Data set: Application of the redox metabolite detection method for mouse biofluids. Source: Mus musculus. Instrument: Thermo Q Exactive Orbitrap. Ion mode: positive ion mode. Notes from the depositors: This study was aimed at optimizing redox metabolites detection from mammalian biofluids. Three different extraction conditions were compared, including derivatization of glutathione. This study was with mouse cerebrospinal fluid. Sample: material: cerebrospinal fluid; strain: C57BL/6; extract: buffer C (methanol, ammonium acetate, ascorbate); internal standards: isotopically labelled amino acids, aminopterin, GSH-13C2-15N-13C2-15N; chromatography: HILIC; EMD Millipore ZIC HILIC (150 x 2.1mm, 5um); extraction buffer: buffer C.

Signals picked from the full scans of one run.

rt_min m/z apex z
5.57 223.096 1.5e4 -
5.57 151.075 1.5e4 -
5.60 493.349 5.7e4 -
5.60 279.180 2.5e4 -
5.60 358.201 2.4e4 -
5.60 322.258 2.2e4 -
5.60 665.465 2.2e4 -
5.60 220.198 2.0e4 -
5.60 137.025 2.0e4 -
5.60 102.066 1.9e4 -
5.60 489.361 1.9e4 -
5.60 441.297 1.9e4 -
5.62 223.063 2.9e4 -
5.62 180.110 2.1e4 -
5.62 316.188 2.1e4 -
5.62 168.946 2.0e4 -
5.62 159.100 1.8e4 -
5.62 196.133 1.7e4 -
5.62 338.341 1.7e4 -
5.62 118.065 1.6e4 -
5.62 537.355 1.6e4 -
5.62 425.363 1.4e4 -
5.65 159.065 2.1e4 -
5.65 121.101 1.9e4 -
5.65 317.149 1.8e4 -
5.65 145.122 1.6e4 -
5.67 86.096 5.4e4 -
5.67 247.042 2.7e4 -
5.67 294.263 1.6e4 -
5.70 169.086 2.5e4 -
5.70 539.163 2.1e4 -
5.70 510.311 2.1e4 -
5.70 72.081 1.9e4 -
5.72 183.083 3.2e4 -
5.72 200.201 2.3e4 -
5.72 900.798 2.0e4 -
5.72 229.199 1.6e4 -
5.72 181.159 1.6e4 -
5.75 141.051 3.0e4 -
5.75 251.070 2.9e4 -
